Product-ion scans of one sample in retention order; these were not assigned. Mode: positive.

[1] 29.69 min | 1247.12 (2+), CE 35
strong (>30%): 1179.34 1170.32 1095.28 1094.38 633.07 615.28 597.31 457.31 439.46
medium (5-30%): 1707.12 1180.38 1178.62 1157.23 1113.78 1112.58 1096.10 1076.88 937.98 937.05 782.92 634.11 616.33 579.37 553.51 458.41 440.54 422.43 421.44

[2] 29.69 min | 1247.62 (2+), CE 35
strong (>30%): 1178.79 1095.62 1094.78 633.20 615.21 597.38 457.29 439.31 421.42
medium (5-30%): 1893.90 1180.45 1179.66 1170.34 1169.32 1156.79 1112.93 1111.87 1096.49 938.04 937.01 784.17 783.15 765.13 729.14 634.18 616.33 571.34 440.34

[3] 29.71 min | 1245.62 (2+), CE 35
strong (>30%): 1178.67 1169.57 1156.53 1094.88 936.72 615.27 597.59 439.41 421.36
medium (5-30%): 1833.05 1209.12 1179.86 1112.71 1069.00 802.17 783.09 764.60 747.48 728.92 650.79 633.19 632.33 579.49 487.52 457.31 427.49 425.16 403.46

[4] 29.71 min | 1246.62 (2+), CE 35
strong (>30%): 1179.02 633.02 615.37 439.42
medium (5-30%): 1179.74 1178.10 1170.47 1169.49 1157.00 1095.83 1095.12 1094.29 1076.87 1068.70 938.15 937.13 936.51 924.67 901.20 765.01 710.60 634.20 616.41 597.49 579.53 553.36 457.38 421.39

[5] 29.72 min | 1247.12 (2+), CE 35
strong (>30%): 1179.37 633.18 615.24 597.18 457.19 439.43
medium (5-30%): 1180.15 1170.68 1169.97 1156.61 1112.05 1095.64 1094.64 1076.62 1068.65 937.95 936.95 782.95 746.97 729.14 650.61 634.13 632.44 616.31 579.41 440.51 421.41 403.65

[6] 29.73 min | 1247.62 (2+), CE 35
strong (>30%): 1178.75 632.96 615.31 457.28 439.43 421.43
medium (5-30%): 1179.86 1170.60 1169.91 1169.18 1112.47 1094.86 1094.02 937.93 937.05 936.28 919.37 783.23 730.16 650.63 634.21 616.23 597.37 579.38 553.32 474.69 458.44 440.46

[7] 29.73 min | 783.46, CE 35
strong (>30%): 633.19 615.29 457.27 439.33
medium (5-30%): 650.99 632.51 614.58 597.31 579.33 474.72 421.40

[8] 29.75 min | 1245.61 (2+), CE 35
strong (>30%): 1178.32 1169.80 1094.86 632.98 615.39 597.43 457.37 439.38
medium (5-30%): 1744.87 1706.00 1211.74 1179.19 1156.61 1113.03 1093.62 1076.47 937.17 936.55 919.23 783.12 636.20 614.26 594.29 579.23 561.04 505.43 421.45 381.55

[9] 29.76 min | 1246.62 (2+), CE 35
strong (>30%): 1179.38 1178.45 1094.92 936.70 632.90 615.32 597.31 457.31 439.45 421.39
medium (5-30%): 1876.84 1573.39 1170.22 1167.54 1157.68 1156.31 1112.36 1094.10 1068.99 937.57 783.28 729.04 651.30 614.67 579.40 571.12 553.43 403.44

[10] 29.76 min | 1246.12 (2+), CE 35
strong (>30%): 1178.95 1178.30 1169.85 782.79 633.08 615.38 439.45
medium (5-30%): 1831.75 1707.39 1179.60 1168.84 1157.30 1112.45 1094.66 1082.22 967.10 936.84 896.90 692.80 650.91 597.33 579.62 558.21 552.77 535.58 457.32 421.40 403.34

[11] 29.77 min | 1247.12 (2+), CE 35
strong (>30%): 1179.11 1094.88 632.88 615.20 457.25 439.40
medium (5-30%): 1180.01 1170.51 1169.44 1112.76 1096.03 1068.67 938.84 937.00 936.38 925.09 783.11 747.17 651.02 634.07 620.75 616.26 597.29 579.59 458.21 422.40 421.44 381.47

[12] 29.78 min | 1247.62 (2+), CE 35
strong (>30%): 936.87 633.15 616.36 615.32 597.43 457.34 439.28 421.39
medium (5-30%): 1307.31 1180.37 1179.67 1178.54 1170.77 1169.15 1112.63 1095.87 1095.25 1094.65 1093.97 1068.84 937.72 919.98 783.22 710.82 651.22 634.16 458.33 440.36

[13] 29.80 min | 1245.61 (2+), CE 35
strong (>30%): 1874.49 1725.79 1307.31 1177.95 1157.05 1111.58 1098.52 1094.69 937.11 863.57 711.33 675.54 617.58 615.12 609.65 607.23 597.27 487.52 457.51 439.31 421.33 411.63
medium (5-30%): 1621.59 1176.95 1090.61 1077.09 729.14 579.25

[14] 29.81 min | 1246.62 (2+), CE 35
strong (>30%): 1180.00 1179.23 1094.97 937.28 633.00 615.42 614.81 457.47 439.30
medium (5-30%): 1706.82 1170.79 1170.18 1095.90 1015.95 937.96 929.12 890.32 783.18 729.02 616.44 598.40 597.32 579.43 571.36 422.29 421.38 403.57 381.37

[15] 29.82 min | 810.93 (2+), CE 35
strong (>30%): 737.09 736.38 680.63 679.89
medium (5-30%): 1222.69 1221.61 1166.63 1165.51 1164.57 1066.60 1065.58 994.42 794.24 793.32 789.19 788.28 738.06 727.74 722.63 667.08 666.16
weak (<5%): 728.59 723.66 308.30

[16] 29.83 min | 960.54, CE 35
strong (>30%): 616.97 600.31 599.28 441.34 423.34
medium (5-30%): 798.24 797.12 618.07 582.44 581.40 442.43 424.37 405.36
weak (<5%): 634.91

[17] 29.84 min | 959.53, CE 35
strong (>30%): 617.01 599.22 441.37 423.40
medium (5-30%): 797.15 635.05 581.39 405.48

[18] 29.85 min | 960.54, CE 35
strong (>30%): 616.96 600.39 599.32 441.31 423.33
medium (5-30%): 798.18 797.10 635.11 618.01 582.38 581.38 442.40 424.39 405.45

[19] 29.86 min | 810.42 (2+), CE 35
strong (>30%): 736.63 679.83
medium (5-30%): 1222.60 1221.65 1165.63 1164.61 1065.48 994.46 793.70 788.16 737.61 727.88 723.09 722.42 681.09 680.45 666.66 665.91
weak (<5%): 1066.54

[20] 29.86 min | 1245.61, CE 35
strong (>30%): 1215.03 1208.97 1178.75 1125.45 1112.71 1039.88 790.39 633.06 439.45 401.35
medium (5-30%): 1225.88 1095.73 1084.65 966.06 947.14 782.88 615.52 609.68 596.97 456.86 403.18 361.38

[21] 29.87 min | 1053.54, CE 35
strong (>30%): 980.68 966.45 902.75 890.05 811.30 776.49 757.00 744.84 648.75 613.12 437.21 427.69 425.30 311.45
medium (5-30%): 1016.04 981.78 978.41 965.53 907.65 872.47 866.52 823.96 581.36 563.42 479.26 465.38 414.43 384.32

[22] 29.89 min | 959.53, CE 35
strong (>30%): 599.26 441.30 423.33
medium (5-30%): 797.05 634.94 616.92 600.41 581.47 405.48 365.35

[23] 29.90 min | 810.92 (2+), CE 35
strong (>30%): 736.61 680.10
medium (5-30%): 1221.64 1165.59 1164.59 1066.63 1065.56 994.50 793.26 788.15 737.57 727.81 723.16 722.38 681.04 666.67 665.90
weak (<5%): 1222.56

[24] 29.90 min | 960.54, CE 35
strong (>30%): 617.04 599.30 581.36 441.30 423.40
medium (5-30%): 798.23 797.08 635.05 617.99 600.35 598.67 582.49 442.38 424.44 405.45 321.00
weak (<5%): 458.88 283.43

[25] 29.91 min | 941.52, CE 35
strong (>30%): 599.36 581.28 423.37 405.39
medium (5-30%): 669.35 583.20 582.47 511.28 493.17 441.38 424.37 403.51 365.32
weak (<5%): 760.37 571.34 391.26

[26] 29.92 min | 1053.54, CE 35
strong (>30%): 967.49 942.34 810.55 613.59 581.08 473.27
medium (5-30%): 1016.81 977.48 907.09 861.56 774.91 757.07 739.09 667.30 631.09 619.60 599.20 582.54 563.10 455.65 437.59
weak (<5%): 1033.58 849.93 831.37 419.28

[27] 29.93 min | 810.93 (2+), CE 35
strong (>30%): 737.12 736.34 680.57 679.87
medium (5-30%): 1222.68 1221.63 1165.61 1164.62 1065.47 994.54 794.25 793.28 789.03 788.13 727.81 723.17 722.44 681.49 666.69 665.84
weak (<5%): 1166.67 1066.62 995.63 672.28

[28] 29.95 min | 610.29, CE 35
strong (>30%): 448.25 397.22
medium (5-30%): 578.27 577.37 449.22 436.19 398.41 368.31 365.37 236.18 195.20
weak (<5%): 395.22

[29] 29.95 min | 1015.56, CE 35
strong (>30%): 581.40 423.37
medium (5-30%): 898.44 866.78 815.00 811.81 735.38 718.61 706.88 705.04 693.66 687.33 634.35 616.75 569.41 525.60 511.31 492.43 454.92 305.24
weak (<5%): 850.86 628.00

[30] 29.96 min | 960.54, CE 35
strong (>30%): 599.32 441.17 423.44
medium (5-30%): 797.03 783.08 618.19 617.11 616.42 600.29 582.12 581.39 442.22
weak (<5%): 798.66 798.00 636.07 601.18 405.39

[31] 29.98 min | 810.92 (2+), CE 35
strong (>30%): 736.65 680.64 679.87
medium (5-30%): 1222.66 1221.65 1165.54 1164.55 1066.55 1065.54 994.50 793.66 788.26 737.61 727.76 722.62 666.17
weak (<5%): 792.86

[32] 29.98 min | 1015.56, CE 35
strong (>30%): 964.38 423.31
medium (5-30%): 996.75 977.98 883.34 866.54 853.46 810.44 745.29 737.03 719.05 700.35 669.29 642.57 627.05 599.55 588.17 582.51 581.32 569.71 560.59 552.14 511.17 441.62 424.44 396.23 365.50 313.28

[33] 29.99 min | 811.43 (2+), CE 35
strong (>30%): 736.64 680.13
medium (5-30%): 1222.62 1221.61 1165.54 1164.51 1065.55 793.69 788.58 787.93 737.60 727.75 722.74 681.11 666.18
weak (<5%): 1066.52 994.52

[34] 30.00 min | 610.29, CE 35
strong (>30%): 448.30 397.19
medium (5-30%): 578.40 577.34 449.29 436.23 398.26 395.36 368.33 365.26 236.11 195.15
weak (<5%): 592.44 437.14 366.37

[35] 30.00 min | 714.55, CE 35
strong (>30%): 696.38 573.45
medium (5-30%): 697.33 574.58 534.43

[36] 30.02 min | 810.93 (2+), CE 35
strong (>30%): 736.62 680.56
medium (5-30%): 1222.67 1221.65 1165.56 1164.61 1065.56 794.09 793.14 788.63 787.91 737.55 727.75 722.57 679.81 666.55 665.89
weak (<5%): 1066.61

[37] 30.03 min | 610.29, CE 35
strong (>30%): 448.27 397.32
medium (5-30%): 578.34 577.34 449.29 436.18 434.19 398.35 396.48 368.18 366.29 365.25 236.25 195.05
weak (<5%): 437.24 399.34 174.13

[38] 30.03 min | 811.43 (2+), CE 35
strong (>30%): 736.64 680.11
medium (5-30%): 1221.69 1165.65 1164.59 1065.49 793.08 788.15 737.58 722.65 681.17 666.61 665.89
weak (<5%): 1166.61 1066.52 994.43

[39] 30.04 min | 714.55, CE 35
strong (>30%): 696.39 573.46
medium (5-30%): 697.50 574.56 534.44

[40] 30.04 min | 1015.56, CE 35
strong (>30%): 957.17 867.06 810.40 718.72 676.84 507.36 424.61 305.24
medium (5-30%): 978.87 882.72 868.47 763.15 707.39 582.47 581.49 551.76 524.70 521.00 511.46 510.48 415.64 405.26

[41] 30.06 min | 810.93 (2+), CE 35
strong (>30%): 736.62 680.15
medium (5-30%): 1222.64 1221.63 1165.58 1164.57 1065.49 994.53 793.62 788.53 787.82 737.57 727.71 722.67 681.06 666.16
weak (<5%): 1066.48

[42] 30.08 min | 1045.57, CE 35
strong (>30%): 899.19 581.32 423.41
medium (5-30%): 779.12 718.82 669.17 599.40 598.79 511.33 441.27 405.40 365.52
weak (<5%): 762.96 717.78 616.85

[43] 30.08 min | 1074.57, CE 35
strong (>30%): 927.10 581.37 423.31
medium (5-30%): 928.23 763.08 746.78 734.71 669.16 600.48 599.24 587.19 582.46 512.44 511.33 441.35 424.47 405.41
weak (<5%): 778.91 745.79 670.48 421.55 406.14

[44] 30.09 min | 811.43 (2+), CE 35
strong (>30%): 736.62 679.87
medium (5-30%): 1222.71 1221.70 1165.62 1164.63 1066.62 1065.63 794.06 793.18 788.65 787.95 737.63 722.67 681.18 680.50 666.61 665.79
weak (<5%): 994.52 728.04

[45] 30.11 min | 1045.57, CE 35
strong (>30%): 899.12 581.35 423.35
medium (5-30%): 719.17 718.46 706.98 701.24 669.41 617.20 599.25 511.35 441.35 405.40
weak (<5%): 762.74 421.35

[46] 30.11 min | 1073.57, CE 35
strong (>30%): 927.08 581.30 423.46
medium (5-30%): 763.07 746.87 669.21 599.22 511.33 441.31 405.47

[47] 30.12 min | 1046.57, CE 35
strong (>30%): 899.11 581.32 511.27 423.38
medium (5-30%): 900.17 779.04 718.85 669.23 600.34 599.21 586.86 582.45 512.31 441.55 440.90 424.37 405.38
weak (<5%): 763.16 736.82 707.21 616.99

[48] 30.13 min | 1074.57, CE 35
strong (>30%): 927.08 581.38 423.39
medium (5-30%): 928.16 747.13 746.48 669.21 599.23 582.46 511.14 424.42 405.40 365.39
weak (<5%): 764.72 687.08 598.54 441.43

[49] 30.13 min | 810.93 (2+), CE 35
strong (>30%): 736.63 680.59 679.89
medium (5-30%): 1222.68 1221.59 1165.60 1164.59 1066.58 1065.54 994.50 793.97 793.32 788.14 737.58 727.71 722.63 681.59 666.15
weak (<5%): 1166.62 789.17 723.58

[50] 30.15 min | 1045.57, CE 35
strong (>30%): 899.12 599.16 581.34 511.28 423.28
medium (5-30%): 898.52 718.76 669.25 493.37 441.28 421.37 405.47 365.29
weak (<5%): 706.93

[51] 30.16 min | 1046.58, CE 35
strong (>30%): 899.18 599.30 581.33 511.26 423.37
medium (5-30%): 900.28 882.99 779.04 736.80 718.94 706.95 669.29 617.14 582.45 441.07 424.48 406.48 405.36 365.45
weak (<5%): 718.13 670.43 512.41 493.14 421.41

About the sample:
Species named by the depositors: Glycine max
Instrument: LTQ-FT (Thermo Fisher Scientific)
Sample: tissue: green seed; organism: Glycine max; cultivar: Koitozairai
Dataset: Comparison of seed metabolites among soybean varieties
Repository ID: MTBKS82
